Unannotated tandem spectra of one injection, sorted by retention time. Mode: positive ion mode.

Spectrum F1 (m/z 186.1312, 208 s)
pic 163.115 / 100
pic 93.037 / 45
pic 79.022 / 45
pic 61.011 / 29
pic 95.016 / 23
pic 75.027 / 21
pic 145.104 / 20
pic 107.053 / 13
pic 77.006 / 9
pic 127.094 / 6
pic 81.001 / 5
pic 62.990 / 5
pic 121.068 / 5
pic 181.125 / 4
pic 83.086 / 4
pic 84.960 / 4
pic 66.018 / 3
pic 80.023 / 3
pic 80.962 / 3
pic 92.101 / 3

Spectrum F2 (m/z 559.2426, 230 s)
pic 202.084 / 100
pic 327.168 / 24
pic 148.074 / 21
pic 559.237 / 10
pic 249.297 / 7
pic 169.188 / 7
pic 79.906 / 6

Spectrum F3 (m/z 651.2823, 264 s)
pic 365.116 / 100
pic 180.102 / 38
pic 347.106 / 26
pic 359.105 / 21
pic 651.286 / 14
pic 472.188 / 10
pic 333.127 / 8
pic 252.032 / 6
pic 526.199 / 6
pic 331.109 / 4
pic 305.094 / 4
pic 293.094 / 4
pic 329.096 / 4
pic 321.128 / 3
pic 319.112 / 3
pic 388.127 / 3
pic 377.117 / 3
pic 315.119 / 2
pic 303.212 / 2
pic 130.999 / 2
pic 194.861 / 2

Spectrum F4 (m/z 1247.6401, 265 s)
pic 365.116 / 100
pic 180.102 / 33
pic 651.283 / 25
pic 359.106 / 22
pic 347.105 / 21
pic 472.187 / 10
pic 333.124 / 6
pic 364.122 / 6
pic 526.192 / 4
pic 956.063 / 4
pic 1028.637 / 3
pic 388.133 / 3
pic 377.119 / 3
pic 385.134 / 3
pic 319.885 / 3
pic 298.735 / 3
pic 108.117 / 3

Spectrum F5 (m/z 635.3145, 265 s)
pic 349.144 / 100
pic 331.137 / 24
pic 367.154 / 24
pic 224.059 / 22
pic 510.228 / 21
pic 180.102 / 16
pic 456.218 / 15
pic 343.139 / 13
pic 385.145 / 10
pic 164.047 / 8
pic 635.319 / 7
pic 206.049 / 5
pic 242.070 / 4
pic 625.793 / 4
pic 120.881 / 4
pic 345.010 / 4
pic 287.185 / 4

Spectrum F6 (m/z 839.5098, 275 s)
pic 411.198 / 100
pic 429.209 / 73
pic 409.183 / 17
pic 407.166 / 8
pic 447.219 / 6
pic 443.187 / 5
pic 427.194 / 4
pic 410.194 / 4
pic 431.962 / 4
pic 428.216 / 3
pic 140.166 / 3
pic 81.071 / 3

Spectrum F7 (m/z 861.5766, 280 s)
pic 471.309 / 100
pic 413.267 / 76
pic 435.248 / 28
pic 80.949 / 8
pic 471.239 / 8
pic 91.919 / 8
pic 459.723 / 6
pic 413.388 / 6
pic 631.812 / 6
pic 538.165 / 6
pic 293.299 / 5
pic 59.956 / 4

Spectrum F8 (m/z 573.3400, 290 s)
pic 202.084 / 100
pic 315.168 / 72
pic 327.169 / 25
pic 148.074 / 18
pic 146.058 / 17
pic 309.355 / 9
pic 411.404 / 6
pic 172.796 / 6
pic 384.226 / 6
pic 285.805 / 6

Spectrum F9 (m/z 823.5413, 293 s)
pic 449.258 / 100
pic 431.248 / 75
pic 413.238 / 46
pic 467.267 / 11
pic 395.226 / 9
pic 448.245 / 6
pic 586.390 / 5
pic 231.195 / 5
pic 251.272 / 4
pic 241.811 / 4
pic 216.030 / 4
pic 56.046 / 3
pic 53.082 / 3

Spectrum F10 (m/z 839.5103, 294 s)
pic 411.198 / 100
pic 429.209 / 87
pic 409.182 / 20
pic 427.191 / 14
pic 447.214 / 12
pic 446.204 / 4
pic 465.218 / 4
pic 335.144 / 3
pic 452.223 / 3
pic 781.157 / 3
pic 441.170 / 2
pic 410.202 / 2
pic 412.200 / 2

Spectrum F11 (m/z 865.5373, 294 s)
pic 80.949 / 100
pic 473.240 / 44
pic 473.323 / 27
pic 437.264 / 24
pic 357.279 / 12
pic 82.946 / 3

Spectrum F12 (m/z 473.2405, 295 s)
pic 80.949 / 100
pic 437.264 / 17
pic 473.243 / 9

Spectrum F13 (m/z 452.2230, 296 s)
pic 429.209 / 100
pic 411.198 / 64
pic 311.258 / 49
pic 335.148 / 24
pic 62.061 / 10
pic 333.130 / 8
pic 409.186 / 7
pic 67.055 / 6
pic 407.167 / 6
pic 385.278 / 5
pic 311.286 / 5
pic 61.041 / 5
pic 99.081 / 5
pic 81.071 / 4
pic 69.071 / 4
pic 62.884 / 4

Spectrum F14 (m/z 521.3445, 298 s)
pic 184.073 / 100
pic 521.345 / 24
pic 185.077 / 22
pic 86.097 / 9
pic 263.161 / 6
pic 125.000 / 5
pic 129.091 / 4
pic 281.171 / 4
pic 241.138 / 4
pic 450.782 / 4

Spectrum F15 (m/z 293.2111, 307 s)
pic 293.210 / 100
pic 219.175 / 14
pic 151.112 / 13
pic 57.071 / 9
pic 163.112 / 9
pic 168.102 / 8
pic 95.086 / 7
pic 109.102 / 6
pic 67.055 / 6
pic 237.112 / 5
pic 251.306 / 5
pic 62.062 / 5
pic 269.315 / 4

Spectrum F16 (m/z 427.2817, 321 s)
pic 427.281 / 100
pic 309.378 / 13
pic 81.071 / 8
pic 265.290 / 7
pic 241.139 / 7
pic 362.818 / 6
pic 134.088 / 6
pic 71.086 / 6

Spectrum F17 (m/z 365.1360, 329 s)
pic 365.136 / 100
pic 283.242 / 25
pic 211.150 / 16
pic 171.116 / 12
pic 309.258 / 9
pic 297.259 / 8

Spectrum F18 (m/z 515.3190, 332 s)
pic 515.320 / 100
pic 415.215 / 41
pic 203.022 / 17
pic 341.077 / 6
pic 181.195 / 5
pic 259.813 / 5

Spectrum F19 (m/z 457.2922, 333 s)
pic 397.272 / 100
pic 416.258 / 19
pic 165.090 / 14
pic 290.726 / 13
pic 223.244 / 12
pic 91.920 / 11
pic 156.928 / 10
pic 151.076 / 10

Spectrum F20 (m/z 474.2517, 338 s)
pic 415.214 / 100
pic 433.225 / 66
pic 469.247 / 65
pic 413.199 / 39
pic 203.021 / 32
pic 451.237 / 32
pic 359.189 / 27
pic 357.173 / 20
pic 339.160 / 19
pic 341.180 / 11
pic 411.182 / 10
pic 337.148 / 9
pic 251.058 / 8
pic 185.012 / 8
pic 369.212 / 7
pic 283.100 / 7
pic 233.083 / 5
pic 323.132 / 5
pic 189.005 / 4
pic 81.974 / 4
pic 85.030 / 4

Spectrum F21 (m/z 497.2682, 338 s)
pic 415.214 / 100
pic 203.022 / 61
pic 413.199 / 57
pic 433.220 / 46
pic 469.245 / 45
pic 451.232 / 37
pic 339.164 / 25
pic 184.074 / 21
pic 399.182 / 20
pic 185.011 / 20
pic 104.108 / 17
pic 357.171 / 15
pic 456.312 / 14
pic 455.311 / 12
pic 474.256 / 12
pic 189.006 / 10
pic 411.182 / 10
pic 359.189 / 10
pic 283.101 / 9
pic 174.991 / 8
pic 143.001 / 8
pic 337.145 / 8
pic 191.023 / 7
pic 433.278 / 7
pic 115.964 / 6
pic 174.127 / 6
pic 165.860 / 5
pic 226.010 / 5

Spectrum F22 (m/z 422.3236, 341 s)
pic 422.324 / 100
pic 273.184 / 23
pic 323.257 / 7
pic 153.068 / 5
pic 289.970 / 5
pic 276.955 / 5
pic 72.096 / 5
pic 68.901 / 5
pic 61.928 / 4
pic 51.008 / 4

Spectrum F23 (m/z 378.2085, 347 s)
pic 337.183 / 100
pic 355.194 / 43
pic 335.167 / 33
pic 378.209 / 14
pic 333.151 / 5
pic 353.175 / 3
pic 90.948 / 3
pic 119.066 / 3
pic 121.080 / 3

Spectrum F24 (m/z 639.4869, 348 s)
pic 339.221 / 100
pic 357.232 / 51
pic 321.210 / 51
pic 639.482 / 8
pic 375.241 / 4
pic 225.229 / 3
pic 259.309 / 3
pic 246.208 / 2

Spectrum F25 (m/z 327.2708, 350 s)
pic 95.016 / 100
pic 327.271 / 36
pic 77.006 / 36
pic 62.061 / 14
pic 113.027 / 6
pic 309.259 / 6
pic 81.071 / 5
pic 66.950 / 4
pic 270.138 / 4

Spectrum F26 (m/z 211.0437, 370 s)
pic 119.957 / 100
pic 152.007 / 91
pic 137.968 / 37
pic 168.077 / 20
pic 169.984 / 11
pic 169.081 / 11
pic 157.970 / 10
pic 187.995 / 10
pic 191.807 / 8
pic 144.943 / 6
pic 63.057 / 6

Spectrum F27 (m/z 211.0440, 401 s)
pic 119.957 / 100
pic 152.007 / 67
pic 137.968 / 23
pic 187.995 / 13
pic 169.081 / 10
pic 151.012 / 10
pic 168.076 / 10
pic 169.985 / 7
pic 63.021 / 4

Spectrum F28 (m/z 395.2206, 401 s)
pic 331.178 / 100
pic 189.006 / 70
pic 174.990 / 54
pic 313.167 / 49
pic 173.011 / 49
pic 349.189 / 48
pic 177.006 / 33
pic 158.995 / 31
pic 116.972 / 30
pic 185.011 / 24
pic 131.000 / 20
pic 116.985 / 20
pic 203.022 / 19
pic 170.996 / 18
pic 199.027 / 17
pic 187.027 / 16
pic 145.016 / 16
pic 209.084 / 16
pic 191.021 / 15
pic 367.197 / 15
pic 195.068 / 14
pic 143.001 / 12
pic 167.037 / 12
pic 213.042 / 11
pic 181.052 / 11
pic 157.016 / 10
pic 140.001 / 10
pic 169.053 / 8
pic 331.214 / 8
pic 155.037 / 8
pic 354.192 / 8
pic 171.032 / 7
pic 215.057 / 6
pic 159.032 / 6
pic 257.103 / 6
pic 311.154 / 6

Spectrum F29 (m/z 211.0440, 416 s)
pic 152.007 / 100
pic 119.957 / 87
pic 137.968 / 26
pic 169.080 / 22
pic 168.077 / 15
pic 151.012 / 11
pic 187.995 / 9
pic 194.018 / 6
pic 62.989 / 4

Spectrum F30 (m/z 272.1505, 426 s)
pic 272.151 / 100
pic 230.139 / 34
pic 231.125 / 17
pic 148.086 / 8
pic 230.121 / 6
pic 76.912 / 6
pic 51.904 / 4

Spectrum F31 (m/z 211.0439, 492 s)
pic 152.007 / 100
pic 170.030 / 15
pic 151.012 / 10
pic 169.081 / 8
pic 194.017 / 7
pic 123.117 / 6

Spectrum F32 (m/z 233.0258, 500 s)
pic 104.009 / 100
pic 87.978 / 57
pic 150.066 / 31
pic 147.014 / 24
pic 83.061 / 15
pic 151.070 / 9
pic 105.004 / 8
pic 127.942 / 7
pic 78.096 / 6
pic 194.120 / 5

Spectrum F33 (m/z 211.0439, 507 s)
pic 152.007 / 100
pic 151.012 / 19
pic 170.030 / 16
pic 82.027 / 7
pic 168.077 / 7

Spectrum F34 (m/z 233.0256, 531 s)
pic 104.009 / 100
pic 87.977 / 57
pic 147.014 / 25
pic 150.066 / 20
pic 83.061 / 16
pic 105.004 / 10

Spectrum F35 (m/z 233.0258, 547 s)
pic 104.009 / 100
pic 87.978 / 47
pic 147.015 / 19
pic 150.066 / 18
pic 105.004 / 13
pic 83.061 / 9
pic 62.983 / 8
pic 214.843 / 6

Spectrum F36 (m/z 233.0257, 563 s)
pic 104.009 / 100
pic 87.978 / 63
pic 147.015 / 24
pic 105.004 / 17
pic 150.067 / 16
pic 151.070 / 8
pic 209.849 / 5
pic 222.850 / 5
pic 59.012 / 4

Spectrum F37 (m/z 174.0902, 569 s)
pic 174.090 / 100
pic 133.064 / 28
pic 92.037 / 8
pic 80.000 / 5

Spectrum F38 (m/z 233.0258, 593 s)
pic 104.009 / 100
pic 87.978 / 57
pic 147.014 / 23
pic 150.066 / 15
pic 105.004 / 11
pic 83.061 / 6
pic 53.022 / 5
pic 184.891 / 5
pic 79.922 / 4

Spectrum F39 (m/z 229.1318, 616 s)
pic 188.106 / 100
pic 187.098 / 28
pic 147.067 / 12
pic 147.079 / 12
pic 65.027 / 4
pic 121.944 / 3
pic 106.000 / 3
pic 62.902 / 3
pic 52.897 / 2

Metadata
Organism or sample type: Homo sapiens
MS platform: Q Exactive
Run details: method: C18 reverse phase, ESI positive, Q Exactive; treatment: anti-inflammatory diet; extract: methanol-water (1:1); time: visit T2; clinical group: rheumatoid arthritis; material: feces
Study: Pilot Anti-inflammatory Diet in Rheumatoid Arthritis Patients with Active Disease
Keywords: rheumatoid arthritis, diet
